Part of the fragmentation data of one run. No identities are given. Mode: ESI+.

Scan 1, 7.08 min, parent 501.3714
Peak m/z | abundance
--- | ---
109.086 | 18.49
184.880 | 27.39
185.148 | 32.89
185.894 | 19.86
196.073 | 17.81
240.143 | 22.61
241.208 | 36.30
252.878 | 33.57
312.867 | 24.66
335.028 | 18.49
422.139 | 17.13
437.339 | 25.34
438.322 | 24.66
483.332 | 18.49
487.208 | 28.76
495.715 | 36.99
499.349 | 34.25
501.374 | 100.00

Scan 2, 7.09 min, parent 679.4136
Peak m/z | abundance
--- | ---
153.107 | 34.89
285.818 | 21.47
311.299 | 21.47
337.151 | 21.47
350.268 | 31.54
374.290 | 30.20
385.173 | 26.17
442.536 | 23.49
466.319 | 24.16
537.391 | 60.40
538.411 | 21.47
563.038 | 26.86
597.350 | 27.51
635.308 | 21.47
643.900 | 30.20
675.247 | 23.49
677.461 | 51.66
679.419 | 100.00

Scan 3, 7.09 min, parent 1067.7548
Peak m/z | abundance
--- | ---
206.984 | 23.46
226.959 | 21.23
263.205 | 31.27
264.242 | 22.35
313.182 | 25.15
340.411 | 24.58
358.839 | 24.02
365.342 | 21.23
374.953 | 22.35
419.200 | 24.58
457.831 | 21.23
537.398 | 71.48
553.244 | 38.55
553.260 | 21.23
553.370 | 100.00
554.375 | 70.95
555.378 | 21.23
558.828 | 21.79

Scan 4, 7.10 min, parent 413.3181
Peak m/z | abundance
--- | ---
185.010 | 7.41
201.054 | 37.04
201.862 | 29.64
204.993 | 30.37
297.270 | 34.81
311.299 | 27.42
337.674 | 23.71
353.284 | 7.41
413.318 | 100.00

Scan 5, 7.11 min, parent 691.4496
Peak m/z | abundance
--- | ---
136.855 | 28.12
174.072 | 21.35
184.894 | 19.79
223.874 | 17.71
226.949 | 21.88
247.091 | 18.75
310.825 | 19.27
354.895 | 21.35
516.082 | 25.00
517.725 | 18.23
537.243 | 24.48
537.380 | 29.69
657.343 | 19.27
658.399 | 20.84
664.465 | 25.51
688.421 | 19.79
689.492 | 19.27
691.451 | 100.00

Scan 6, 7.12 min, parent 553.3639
Peak m/z | abundance
--- | ---
117.961 | 87.66
121.099 | 63.04
128.988 | 63.04
138.952 | 78.45
167.111 | 75.37
193.138 | 63.04
200.098 | 73.84
226.946 | 89.20
238.960 | 64.57
247.965 | 63.04
273.132 | 78.45
358.881 | 72.30
361.199 | 59.96
452.930 | 66.11
550.570 | 61.50
550.632 | 100.00
550.669 | 61.50
551.639 | 69.18

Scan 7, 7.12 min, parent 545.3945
Peak m/z | abundance
--- | ---
119.085 | 19.07
162.933 | 13.38
204.982 | 11.37
224.996 | 11.71
230.991 | 12.71
284.276 | 13.38
284.817 | 12.71
294.054 | 11.37
303.085 | 11.04
329.094 | 12.04
387.313 | 13.71
413.260 | 15.38
437.135 | 13.05
487.327 | 18.05
500.802 | 12.71
543.146 | 13.38
543.336 | 14.38
545.401 | 100.00

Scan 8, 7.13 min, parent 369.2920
Peak m/z | abundance
--- | ---
175.024 | 90.20
184.891 | 75.61
185.024 | 53.65
259.127 | 68.26
324.328 | 100.00

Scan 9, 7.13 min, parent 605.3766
Peak m/z | abundance
--- | ---
197.976 | 20.20
226.955 | 26.42
233.189 | 27.98
236.147 | 19.17
265.971 | 23.83
274.147 | 18.65
292.193 | 18.65
350.339 | 21.77
398.116 | 22.80
511.400 | 19.69
533.646 | 17.61
537.384 | 100.00
537.474 | 25.39
538.397 | 20.73
585.463 | 23.32
600.668 | 19.17
603.405 | 23.32
603.464 | 24.87

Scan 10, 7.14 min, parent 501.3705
Peak m/z | abundance
--- | ---
142.943 | 6.87
166.091 | 5.39
170.044 | 6.60
175.950 | 5.93
176.068 | 7.82
179.188 | 6.06
184.894 | 9.57
185.881 | 7.28
188.932 | 5.93
197.083 | 4.99
226.955 | 5.39
237.130 | 5.12
328.304 | 5.93
330.164 | 5.26
391.244 | 5.93
454.321 | 5.39
499.703 | 5.53
501.377 | 100.00

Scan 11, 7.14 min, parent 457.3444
Peak m/z | abundance
--- | ---
129.984 | 68.67
157.058 | 98.06
238.124 | 51.02
261.069 | 100.00
264.172 | 45.10
265.746 | 88.26
274.246 | 64.74
315.157 | 54.90
321.256 | 54.90
341.272 | 54.90
348.015 | 33.34
405.991 | 9.81
412.209 | 21.58
443.869 | 90.20
444.112 | 86.32
453.108 | 43.16

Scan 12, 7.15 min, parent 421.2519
Peak m/z | abundance
--- | ---
113.063 | 51.51
147.005 | 37.38
149.090 | 48.49
153.049 | 100.00
154.064 | 49.49
171.133 | 39.40
172.009 | 18.18
184.089 | 46.46
239.018 | 28.27
325.271 | 29.30
350.236 | 29.30
383.024 | 34.35
389.164 | 31.32
411.934 | 5.05
421.250 | 25.24

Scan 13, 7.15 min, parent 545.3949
Peak m/z | abundance
--- | ---
131.080 | 62.70
162.964 | 57.62
224.876 | 86.46
237.160 | 61.00
253.874 | 57.62
255.968 | 79.63
289.065 | 57.62
331.094 | 77.94
390.701 | 67.78
405.136 | 62.70
457.291 | 69.47
463.172 | 69.47
488.343 | 61.00
489.844 | 59.31
511.337 | 100.00
513.351 | 71.16
532.071 | 76.24
535.354 | 84.76

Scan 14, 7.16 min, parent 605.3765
Peak m/z | abundance
--- | ---
209.065 | 13.02
213.009 | 18.01
260.857 | 16.09
265.960 | 17.63
282.725 | 18.01
363.143 | 11.49
389.254 | 15.71
410.756 | 16.86
467.042 | 13.42
496.456 | 16.48
525.375 | 11.49
530.163 | 11.88
534.130 | 11.49
537.396 | 45.97
538.396 | 21.07
539.396 | 16.86
588.917 | 12.26
603.410 | 100.00

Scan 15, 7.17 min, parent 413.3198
Peak m/z | abundance
--- | ---
95.082 | 7.71
112.123 | 6.81
123.118 | 7.71
155.061 | 8.78
165.128 | 8.06
251.810 | 8.60
257.157 | 8.78
283.267 | 7.53
294.026 | 6.63
299.023 | 8.60
300.115 | 4.84
335.935 | 5.73
371.162 | 5.73
372.248 | 8.06
373.770 | 7.53
410.711 | 10.93
410.977 | 5.02
413.323 | 100.00

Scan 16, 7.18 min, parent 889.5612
Peak m/z | abundance
--- | ---
118.968 | 17.03
215.056 | 16.16
307.941 | 19.65
308.877 | 16.16
329.116 | 15.28
343.127 | 16.16
346.779 | 17.03
361.892 | 17.03
365.285 | 15.72
371.204 | 18.77
374.308 | 15.28
376.318 | 32.74
487.125 | 20.52
532.185 | 16.16
537.397 | 100.00
538.392 | 46.73
539.395 | 21.40
540.389 | 17.03

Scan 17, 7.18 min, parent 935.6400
Peak m/z | abundance
--- | ---
103.129 | 8.89
153.052 | 11.07
171.063 | 9.09
227.133 | 9.09
269.866 | 8.89
309.129 | 10.08
311.932 | 8.89
361.229 | 9.09
420.346 | 9.69
421.255 | 100.00
422.265 | 39.72
424.146 | 8.89
464.181 | 9.48
477.787 | 9.29
492.234 | 9.88
537.402 | 19.57
538.393 | 8.89
598.883 | 9.88

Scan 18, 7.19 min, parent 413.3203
Peak m/z | abundance
--- | ---
111.049 | 6.68
146.809 | 9.65
168.850 | 8.72
201.828 | 5.94
271.149 | 5.01
273.198 | 6.49
293.276 | 9.09
297.281 | 7.42
366.415 | 10.94
371.162 | 6.87
396.422 | 6.49
413.326 | 100.00

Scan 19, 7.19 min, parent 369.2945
Peak m/z | abundance
--- | ---
109.055 | 100.00
172.124 | 68.44
184.881 | 49.15
185.889 | 84.25
242.275 | 63.19
268.253 | 42.12
268.292 | 73.69
282.284 | 57.91
312.327 | 70.21
328.174 | 64.96

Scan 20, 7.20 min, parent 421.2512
Peak m/z | abundance
--- | ---
108.882 | 20.14
109.067 | 30.57
135.046 | 34.03
139.889 | 18.75
153.055 | 100.00
154.056 | 25.00
158.981 | 28.47
171.065 | 9.03
181.106 | 28.47
184.889 | 25.00
189.025 | 14.59
215.015 | 20.84
278.201 | 25.68
309.140 | 22.91
310.142 | 40.28
335.184 | 12.50
361.233 | 25.68
418.227 | 20.84

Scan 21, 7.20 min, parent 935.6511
Peak m/z | abundance
--- | ---
165.824 | 13.00
171.070 | 22.44
252.844 | 10.06
305.174 | 10.90
313.301 | 8.81
314.150 | 9.01
320.871 | 8.59
361.226 | 9.22
379.437 | 9.01
421.194 | 10.06
421.256 | 100.00
422.263 | 16.56
423.261 | 10.69
461.112 | 10.27
537.390 | 21.59
538.387 | 12.57
538.418 | 12.79
590.821 | 8.59

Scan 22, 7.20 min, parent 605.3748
Peak m/z | abundance
--- | ---
115.054 | 27.86
239.141 | 38.57
294.156 | 25.71
311.320 | 35.72
321.238 | 32.86
388.182 | 35.72
409.260 | 35.72
471.327 | 29.30
522.669 | 25.71
537.397 | 89.31
537.506 | 26.44
538.407 | 100.00
539.404 | 26.44
548.372 | 28.56
603.324 | 29.30
603.360 | 43.58
603.396 | 30.00
603.443 | 36.43

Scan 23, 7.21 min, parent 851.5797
Peak m/z | abundance
--- | ---
129.984 | 16.74
135.006 | 18.51
143.015 | 18.51
224.989 | 17.18
242.216 | 17.18
243.162 | 22.46
287.060 | 19.38
289.034 | 20.70
315.110 | 18.95
333.161 | 18.95
335.074 | 19.82
335.233 | 19.38
338.336 | 18.51
373.167 | 17.18
537.392 | 100.00
539.411 | 25.12
645.356 | 18.95
808.017 | 23.35

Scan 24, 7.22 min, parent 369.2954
Peak m/z | abundance
--- | ---
134.115 | 24.39
142.073 | 38.21
218.932 | 12.19
227.096 | 26.83
250.945 | 28.47
316.879 | 17.08
317.241 | 17.08
340.323 | 26.83
369.297 | 100.00

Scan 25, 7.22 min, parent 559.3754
Peak m/z | abundance
--- | ---
184.886 | 21.67
187.921 | 20.00
230.927 | 20.00
258.912 | 20.56
269.859 | 21.11
273.972 | 19.45
283.270 | 25.00
284.343 | 36.67
286.004 | 17.77
291.890 | 16.66
311.324 | 30.57
333.085 | 20.56
354.250 | 22.78
371.155 | 19.45
447.166 | 20.56
488.188 | 17.77
512.188 | 21.11
559.377 | 100.00

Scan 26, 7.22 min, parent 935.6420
Peak m/z | abundance
--- | ---
153.050 | 33.33
171.065 | 43.95
205.093 | 45.46
314.856 | 32.57
315.121 | 34.84
348.992 | 33.33
369.420 | 31.81
389.254 | 38.65
421.229 | 33.33
421.264 | 97.71
423.162 | 53.03
426.839 | 33.33
439.235 | 42.43
537.397 | 100.00
537.441 | 39.40
538.407 | 31.05
539.404 | 69.68
867.573 | 31.05

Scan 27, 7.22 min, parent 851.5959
Peak m/z | abundance
--- | ---
181.071 | 12.18
184.981 | 10.88
192.945 | 11.66
244.116 | 11.40
337.107 | 16.58
337.667 | 15.81
340.401 | 11.40
361.048 | 10.88
524.130 | 12.95
537.072 | 10.36
537.392 | 100.00
538.395 | 56.49
539.395 | 24.87
731.537 | 11.14
785.175 | 11.91
803.326 | 13.73
807.992 | 24.35
851.599 | 84.96

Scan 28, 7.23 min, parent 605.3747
Peak m/z | abundance
--- | ---
173.107 | 25.12
184.891 | 21.11
226.952 | 20.10
244.847 | 25.12
257.137 | 20.61
281.050 | 18.59
301.220 | 21.11
322.835 | 27.12
369.197 | 22.61
399.105 | 19.59
474.114 | 21.61
537.391 | 100.00
538.403 | 44.73
539.421 | 29.64
548.345 | 21.61
602.488 | 20.10
603.304 | 17.59
603.412 | 32.15

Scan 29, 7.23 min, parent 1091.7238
Peak m/z | abundance
--- | ---
175.027 | 13.83
184.886 | 15.10
199.075 | 14.47
226.948 | 25.15
240.958 | 16.36
242.957 | 16.04
362.915 | 14.47
377.752 | 19.18
409.146 | 17.61
410.146 | 15.10
411.142 | 24.84
537.409 | 17.92
577.085 | 18.87
577.334 | 100.00
578.337 | 47.17
579.335 | 52.54
579.374 | 22.33
580.325 | 24.52

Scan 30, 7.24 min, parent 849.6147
Peak m/z | abundance
--- | ---
143.019 | 4.35
215.003 | 4.72
219.191 | 4.90
239.970 | 5.08
245.882 | 5.17
271.074 | 4.81
328.044 | 4.63
335.152 | 4.90
335.213 | 6.35
337.111 | 7.08
338.343 | 4.27
537.395 | 100.00
538.194 | 4.54
538.397 | 49.00
539.390 | 13.16
540.391 | 6.35
808.020 | 4.35
846.527 | 4.27

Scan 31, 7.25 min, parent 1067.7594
Peak m/z | abundance
--- | ---
123.945 | 15.82
226.961 | 14.48
283.264 | 12.79
318.099 | 12.46
323.157 | 12.46
346.227 | 14.48
409.192 | 14.14
439.802 | 13.46
537.392 | 32.32
538.415 | 19.19
551.223 | 13.81
551.256 | 13.46
552.409 | 15.15
553.370 | 100.00
554.266 | 17.18
554.375 | 37.72
555.413 | 17.18
902.708 | 14.14

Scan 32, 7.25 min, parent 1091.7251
Peak m/z | abundance
--- | ---
152.964 | 15.60
214.962 | 20.21
216.846 | 16.66
240.957 | 18.44
242.964 | 30.15
308.969 | 16.66
409.149 | 45.04
410.156 | 23.40
411.142 | 56.01
537.388 | 21.98
551.906 | 19.15
575.456 | 16.31
576.478 | 15.95
577.336 | 100.00
578.345 | 19.51
579.332 | 50.34
580.334 | 35.11
618.327 | 15.60

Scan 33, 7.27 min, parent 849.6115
Peak m/z | abundance
--- | ---
133.031 | 7.54
143.014 | 8.09
165.062 | 8.27
191.061 | 8.27
219.066 | 8.09
250.133 | 8.27
252.825 | 9.56
307.896 | 7.72
335.222 | 7.72
336.220 | 7.90
337.085 | 7.35
357.145 | 8.83
359.949 | 8.45
537.397 | 100.00
538.404 | 43.95
539.404 | 21.33
540.409 | 8.27
657.380 | 7.90

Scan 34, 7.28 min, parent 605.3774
Peak m/z | abundance
--- | ---
195.088 | 16.53
250.183 | 22.99
252.860 | 15.32
290.017 | 16.13
304.879 | 27.03
334.245 | 15.72
346.876 | 19.36
355.068 | 15.32
512.914 | 20.57
514.001 | 18.54
537.396 | 100.00
538.402 | 35.89
539.399 | 19.36
540.392 | 21.37
543.378 | 21.78
557.423 | 20.17
562.878 | 17.74
603.409 | 18.96

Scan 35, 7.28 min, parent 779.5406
Peak m/z | abundance
--- | ---
184.889 | 55.71
203.085 | 48.10
208.967 | 49.37
221.135 | 63.28
221.985 | 58.25
263.124 | 62.01
269.134 | 46.83
372.160 | 58.25
431.333 | 43.04
442.126 | 56.98
449.084 | 43.04
537.407 | 60.74
538.416 | 56.98
544.018 | 46.83
694.026 | 44.31
707.683 | 43.04
715.126 | 53.17
779.550 | 100.00

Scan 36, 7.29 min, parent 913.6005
Peak m/z | abundance
--- | ---
243.072 | 12.01
287.696 | 13.57
364.220 | 10.71
369.259 | 9.92
392.196 | 10.44
397.972 | 10.18
399.212 | 100.00
400.140 | 10.44
400.211 | 49.61
400.250 | 11.22
401.211 | 24.02
402.205 | 16.46
495.250 | 13.05
537.401 | 19.85
538.391 | 13.84
609.897 | 10.44
847.494 | 11.22
911.628 | 15.41

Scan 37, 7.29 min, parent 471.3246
Peak m/z | abundance
--- | ---
109.098 | 90.19
128.139 | 88.26
172.111 | 80.38
185.891 | 84.34
190.978 | 100.00
201.856 | 52.95
217.987 | 64.72
219.114 | 58.82
252.113 | 66.65
276.825 | 84.34
282.052 | 70.62
301.150 | 86.27
383.292 | 64.72
405.271 | 68.63
426.247 | 78.45
439.869 | 50.99
442.251 | 54.91
468.255 | 66.65

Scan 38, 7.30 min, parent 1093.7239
Peak m/z | abundance
--- | ---
238.904 | 9.98
240.965 | 22.45
242.957 | 11.11
244.875 | 10.43
252.866 | 10.21
354.936 | 10.88
371.158 | 10.43
409.150 | 26.98
411.152 | 21.77
430.044 | 9.98
577.336 | 100.00
578.334 | 26.54
579.336 | 48.97
580.344 | 17.46
580.384 | 12.47
581.344 | 14.97
615.519 | 13.61
851.938 | 11.34

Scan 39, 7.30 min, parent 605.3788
Peak m/z | abundance
--- | ---
98.025 | 26.90
102.070 | 31.01
135.119 | 21.64
184.951 | 29.25
264.861 | 24.56
325.203 | 25.15
353.210 | 23.39
389.210 | 23.39
417.283 | 26.32
449.256 | 29.25
537.393 | 100.00
538.406 | 53.22
539.400 | 26.32
543.336 | 23.39
544.389 | 25.73
591.454 | 26.32
603.397 | 42.11
603.440 | 25.73

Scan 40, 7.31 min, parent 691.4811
Peak m/z | abundance
--- | ---
140.080 | 40.00
148.117 | 42.33
186.883 | 58.82
216.143 | 42.33
217.016 | 45.88
265.107 | 42.33
278.148 | 43.51
317.166 | 44.70
322.909 | 43.51
348.122 | 47.06
466.027 | 44.70
537.395 | 100.00
540.388 | 51.76
603.260 | 43.51
605.391 | 47.06
606.412 | 44.70
629.404 | 56.45
688.541 | 52.94

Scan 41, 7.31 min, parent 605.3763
Peak m/z | abundance
--- | ---
145.099 | 15.06
188.098 | 18.73
223.145 | 20.09
260.130 | 21.92
344.204 | 18.73
352.869 | 15.98
353.161 | 22.83
395.237 | 18.26
409.272 | 18.26
469.958 | 15.53
521.377 | 17.81
537.389 | 79.44
538.400 | 100.00
539.406 | 20.54
543.396 | 20.54
569.374 | 18.26
603.430 | 20.09
603.447 | 30.59

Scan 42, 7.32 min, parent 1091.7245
Peak m/z | abundance
--- | ---
208.016 | 12.46
222.780 | 12.19
240.957 | 43.63
252.116 | 11.65
254.873 | 11.93
265.960 | 12.46
409.133 | 27.10
411.141 | 23.57
412.164 | 12.19
460.846 | 13.28
474.408 | 12.19
507.140 | 13.28
571.128 | 17.35
577.336 | 100.00
578.341 | 29.81
579.330 | 75.88
580.333 | 17.61
581.334 | 17.88

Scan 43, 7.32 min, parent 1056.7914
Peak m/z | abundance
--- | ---
537.394 | 91.65
538.399 | 100.00
539.397 | 54.74
540.399 | 15.62
541.395 | 4.42

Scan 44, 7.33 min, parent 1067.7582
Peak m/z | abundance
--- | ---
145.962 | 9.61
273.244 | 10.05
282.959 | 12.01
331.101 | 8.29
360.851 | 8.29
404.218 | 8.29
446.157 | 9.61
536.422 | 14.20
537.395 | 32.54
538.404 | 13.98
549.267 | 8.73
551.840 | 12.01
553.255 | 32.74
553.373 | 100.00
554.378 | 62.45
555.277 | 10.92
555.371 | 22.06
898.999 | 8.95

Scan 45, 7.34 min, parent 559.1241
Peak m/z | abundance
--- | ---
213.111 | 71.44
226.045 | 71.44
228.048 | 95.91
273.132 | 69.39
281.307 | 67.35
282.276 | 89.78
284.266 | 67.35
299.071 | 73.42
301.061 | 79.56
319.137 | 97.96
323.117 | 81.60
368.273 | 81.60
390.271 | 57.13
474.348 | 100.00
491.894 | 75.47
552.467 | 42.84
557.301 | 75.47
557.432 | 50.99

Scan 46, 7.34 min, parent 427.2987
Peak m/z | abundance
--- | ---
170.995 | 59.12
173.870 | 25.00
184.883 | 81.83
241.242 | 63.66
311.288 | 100.00
346.424 | 11.36
379.193 | 90.92
418.911 | 100.00

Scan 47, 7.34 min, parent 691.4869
Peak m/z | abundance
--- | ---
145.020 | 27.47
166.923 | 19.78
173.094 | 26.93
177.063 | 19.23
210.885 | 20.87
240.874 | 26.37
276.104 | 20.87
333.965 | 19.78
349.062 | 19.78
351.226 | 21.42
409.163 | 19.23
480.314 | 31.86
537.393 | 43.95
609.288 | 18.13
629.383 | 28.03
655.645 | 22.52
689.330 | 19.78
691.489 | 100.00

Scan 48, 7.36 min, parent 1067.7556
Peak m/z | abundance
--- | ---
177.111 | 11.01
198.968 | 11.01
221.899 | 16.97
338.333 | 14.59
346.798 | 10.42
361.090 | 10.71
388.842 | 10.42
418.760 | 10.71
458.880 | 14.88
537.391 | 41.67
539.407 | 26.49
551.425 | 11.01
553.255 | 11.90
553.370 | 100.00
554.376 | 52.69
555.365 | 39.28
775.829 | 12.20
873.851 | 10.71

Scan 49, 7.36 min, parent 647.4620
Peak m/z | abundance
--- | ---
130.164 | 19.90
158.965 | 25.81
215.006 | 23.66
240.982 | 22.58
248.125 | 19.90
311.201 | 20.43
314.299 | 27.95
411.147 | 23.66
448.932 | 22.58
537.409 | 39.26
538.412 | 24.19
561.307 | 24.19
561.396 | 19.36
562.402 | 19.36
562.868 | 23.66
604.488 | 26.34
620.918 | 26.34
647.471 | 100.00

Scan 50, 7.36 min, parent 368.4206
Peak m/z | abundance
--- | ---
111.114 | 69.05
119.005 | 69.05
148.003 | 74.53
166.959 | 49.05
184.893 | 65.45
196.941 | 18.17
208.890 | 9.09
218.105 | 72.68
222.198 | 70.89
254.000 | 79.96
266.997 | 50.90
318.132 | 72.68
324.342 | 100.00
325.332 | 67.25
353.180 | 52.69

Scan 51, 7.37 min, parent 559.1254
Peak m/z | abundance
--- | ---
185.116 | 53.44
197.128 | 72.39
199.165 | 53.44
226.218 | 55.14
271.084 | 62.06
281.294 | 79.27
297.243 | 63.77
314.073 | 100.00
331.069 | 74.13
341.058 | 65.51
412.314 | 53.44
480.253 | 55.14
515.396 | 58.62
527.330 | 89.64
539.150 | 50.00
541.371 | 72.39
549.678 | 55.14
549.827 | 53.44

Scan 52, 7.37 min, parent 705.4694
Peak m/z | abundance
--- | ---
96.901 | 18.18
122.924 | 18.18
190.124 | 23.18
391.259 | 20.00
461.715 | 19.54
500.250 | 18.64
514.172 | 21.36
524.094 | 16.37
537.388 | 38.65
584.323 | 19.09
603.422 | 17.27
611.408 | 16.82
633.384 | 29.54
640.914 | 16.37
673.444 | 18.18
702.799 | 20.46
703.505 | 16.82
705.479 | 100.00

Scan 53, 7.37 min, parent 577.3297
Peak m/z | abundance
--- | ---
168.943 | 31.88
170.935 | 31.88
181.087 | 30.18
186.954 | 42.24
200.865 | 42.24
240.961 | 100.00
241.963 | 33.62
242.959 | 80.18
243.964 | 29.32
341.279 | 32.76
410.138 | 43.97
410.255 | 32.76
411.143 | 37.94
501.350 | 30.18
502.184 | 28.44
574.449 | 31.03
575.376 | 33.62
575.420 | 48.27

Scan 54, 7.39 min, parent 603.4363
Peak m/z | abundance
--- | ---
130.157 | 38.84
200.141 | 40.49
201.128 | 100.00
246.147 | 56.20
246.170 | 38.03
247.138 | 38.84
274.150 | 87.61
293.159 | 38.84
311.292 | 50.42
329.105 | 41.34
347.239 | 42.99
407.478 | 38.84
430.259 | 38.84
517.387 | 65.28
537.393 | 97.54
538.396 | 54.54
600.419 | 47.92
601.654 | 59.51

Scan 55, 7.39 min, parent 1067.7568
Peak m/z | abundance
--- | ---
317.099 | 14.28
331.246 | 14.95
352.802 | 14.62
360.674 | 14.28
370.193 | 17.94
384.326 | 14.28
473.105 | 15.94
537.400 | 20.94
549.340 | 32.23
551.421 | 14.95
552.406 | 13.95
553.254 | 13.95
553.369 | 100.00
554.369 | 45.85
555.367 | 39.87
556.425 | 16.94
557.700 | 14.28
602.420 | 14.95

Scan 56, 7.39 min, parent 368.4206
Peak m/z | abundance
--- | ---
124.940 | 80.88
163.147 | 80.88
192.169 | 80.88
193.155 | 59.60
279.228 | 100.00
287.271 | 23.41
302.800 | 72.34

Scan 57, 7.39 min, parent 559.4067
Peak m/z | abundance
--- | ---
184.886 | 64.41
211.122 | 55.93
261.133 | 61.02
276.227 | 57.63
359.303 | 49.15
412.310 | 66.10
415.955 | 49.15
426.736 | 52.54
437.235 | 59.32
448.017 | 47.46
473.343 | 67.80
478.697 | 100.00
482.782 | 94.92
488.321 | 57.63
490.218 | 61.02
495.299 | 47.46
548.316 | 49.15
557.461 | 59.32

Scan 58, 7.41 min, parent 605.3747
Peak m/z | abundance
--- | ---
201.155 | 19.26
228.143 | 25.49
250.882 | 16.43
284.172 | 13.60
292.151 | 14.16
310.187 | 16.15
380.065 | 15.01
417.283 | 19.26
430.217 | 15.87
471.815 | 14.45
480.292 | 18.41
482.335 | 13.88
537.399 | 100.00
538.403 | 66.31
539.386 | 16.15
539.423 | 24.93
602.367 | 32.57
603.445 | 61.77

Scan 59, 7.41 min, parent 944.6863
Peak m/z | abundance
--- | ---
114.897 | 9.77
123.832 | 10.40
158.959 | 9.55
220.129 | 9.34
293.869 | 9.13
301.216 | 10.83
319.165 | 9.13
330.178 | 9.13
334.241 | 9.34
429.141 | 11.04
430.293 | 100.00
431.182 | 15.71
431.295 | 20.59
434.293 | 9.77
537.397 | 49.27
537.621 | 9.55
538.397 | 25.27
539.392 | 16.35

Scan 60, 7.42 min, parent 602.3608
Peak m/z | abundance
--- | ---
108.086 | 25.56
145.059 | 23.29
158.129 | 27.27
206.120 | 23.29
223.148 | 25.00
240.146 | 25.00
246.155 | 40.92
256.136 | 23.86
274.143 | 45.46
280.347 | 23.86
292.162 | 40.92
293.147 | 48.85
371.216 | 23.86
537.396 | 100.00
537.534 | 29.54
561.367 | 28.42
571.685 | 25.56
571.990 | 28.42

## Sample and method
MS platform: maXis
Preparation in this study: Compounds diluted from 10 mM DMSO stock to 10 µM in methanol; Kinetex C18 column, 7 min water-acetonitrile gradient with 0.1% formic acid; maXis qTOF, positive ESI, data-dependent MS/MS.
Material: natural product library compound MLS000863647
Method: Bruker maXis qTOF, positive ESI, C18 reversed phase LC-MS/MS
Run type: standard
Dataset: NIH Natural Products Library
MassIVE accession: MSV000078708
